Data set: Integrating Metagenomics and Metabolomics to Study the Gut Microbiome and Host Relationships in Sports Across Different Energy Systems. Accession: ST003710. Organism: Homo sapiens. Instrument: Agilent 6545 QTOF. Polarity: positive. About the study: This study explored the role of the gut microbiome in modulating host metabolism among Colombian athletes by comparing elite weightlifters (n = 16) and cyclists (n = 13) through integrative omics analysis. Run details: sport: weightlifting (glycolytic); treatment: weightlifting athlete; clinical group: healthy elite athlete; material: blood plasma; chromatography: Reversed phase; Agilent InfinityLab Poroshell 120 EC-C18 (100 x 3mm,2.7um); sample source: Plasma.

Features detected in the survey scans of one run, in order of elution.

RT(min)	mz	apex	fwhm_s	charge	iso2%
19.45	97.933	2.3e3	34	-	-
19.45	197.890	2.3e3	40	-	-
19.45	191.873	1.4e3	17	-	-
19.45	121.064	1.3e3	18	-	-
19.46	161.870	6.3e3	30	-	-
19.46	71.949	4.4e3	72	-	-
19.46	177.885	2.0e3	22	-	-
19.46	89.950	1.7e3	48	-	-
19.46	141.958	1.5e3	21	-	-
19.46	284.807	1.5e3	14	-	-
19.48	56.942	6.3e3	33	-	-
19.48	130.966	4.5e3	55	-	-
19.48	103.939	3.4e3	13	-	-
19.48	143.859	2.0e3	22	-	-
19.50	172.862	8.8e3	26	1	-
19.50	87.924	8.1e3	71	-	-
19.50	218.867	6.5e3	32	-	-
19.50	208.883	4.2e3	30	-	-
19.50	115.943	4.0e3	37	-	-
19.50	188.877	2.1e3	24	-	-
19.50	202.872	2.0e3	15	-	-
19.50	312.802	1.9e3	50	1	-
19.50	170.867	1.7e3	28	-	-
19.50	114.935	1.5e3	7	-	-
19.50	159.875	1.4e3	13	-	-
19.51	88.952	7.7e3	56	-	-
19.51	100.948	5.7e3	27	-	-
19.51	177.864	5.4e3	32	-	-
19.51	86.937	3.6e3	24	-	-
19.51	244.867	2.2e3	20	-	-
19.51	70.950	1.8e3	60	-	-
19.51	507.723	1.7e3	25	-	-
19.51	140.951	1.6e3	28	-	-
19.51	296.806	1.5e3	12	-	-
19.51	87.936	1.4e3	24	-	-
19.53	91.955	4.4e3	29	-	-
19.53	196.882	3.3e3	29	-	-
19.53	91.948	2.6e3	26	-	-
19.53	87.944	2.4e3	61	-	-
19.53	93.956	2.2e3	28	-	-
19.53	190.886	1.5e3	11	-	-
19.53	236.875	1.3e3	17	-	-
19.53	68.943	1.3e3	28	-	-
19.54	97.953	8.6e3	47	-	-
19.54	90.966	5.5e3	18	-	-
19.54	82.939	2.9e3	21	-	-
19.56	97.969	1.4e3	28	-	-
19.56	114.966	1.3e3	72	-	-
19.58	122.964	2.1e3	12	-	-
19.58	480.765	1.9e3	30	-	-
19.58	73.969	1.8e3	70	-	-
19.58	230.890	1.3e3	61	-	-
19.59	79.942	2.8e3	41	-	-
19.59	111.968	1.9e3	9	-	-
19.59	83.940	1.4e3	25	-	-
19.59	160.882	1.3e3	22	-	-
19.61	121.062	1.3e3	8	-	-
19.63	180.888	1.4e3	9	-	-
19.64	251.810	2.1e3	27	-	-
19.64	102.954	1.5e3	22	-	-
19.66	107.950	2.7e3	31	-	-
19.66	115.963	1.6e3	26	-	-
19.68	170.914	1.4e3	28	-	-
19.68	247.865	1.4e3	14	-	-
19.69	74.945	1.8e3	6	-	-
19.69	136.908	1.3e3	5	-	-
19.73	99.967	6.6e3	27	-	-
19.81	90.974	2.2e3	26	-	-
19.83	107.049	1.9e3	13	-	-
19.86	90.958	4.0e3	27	-	-
19.91	97.008	2.2e3	27	-	-
19.97	118.098	1.4e3	17	-	-
20.01	91.948	1.4e3	9	-	-
20.07	79.006	1.5e3	118	-	-
20.24	57.935	1.8e3	4	-	-
20.35	235.870	1.5e3	14	-	-
20.39	67.998	1.5e3	5	-	-
20.40	75.974	1.6e3	7	-	-
20.42	90.957	2.3e3	10	-	-
20.42	114.948	1.4e3	22	-	-
20.52	100.943	1.3e3	17	-	-
20.53	102.955	1.3e3	6	-	-
20.58	76.943	1.4e3	6	-	-
20.62	122.054	1.6e3	5	-	-
20.77	102.013	1.4e3	8	-	-
20.78	72.946	4.9e3	19	-	-
20.88	90.957	1.9e3	21	-	-
20.90	190.873	1.9e3	19	-	-
20.91	130.966	1.6e3	9	-	-
20.95	107.049	2.0e3	25	-	-
20.98	87.945	1.4e3	13	-	-
21.01	96.938	1.3e3	9	-	-
21.11	130.966	1.8e3	14	-	-
21.11	105.945	1.7e3	20	-	-
21.16	73.938	2.0e3	46	-	-
21.19	72.946	4.3e3	14	-	-
21.26	90.958	1.7e3	34	-	-
21.33	79.007	1.3e3	23	-	-
21.59	88.981	1.3e3	5	-	-
21.87	118.099	1.3e3	8	-	-
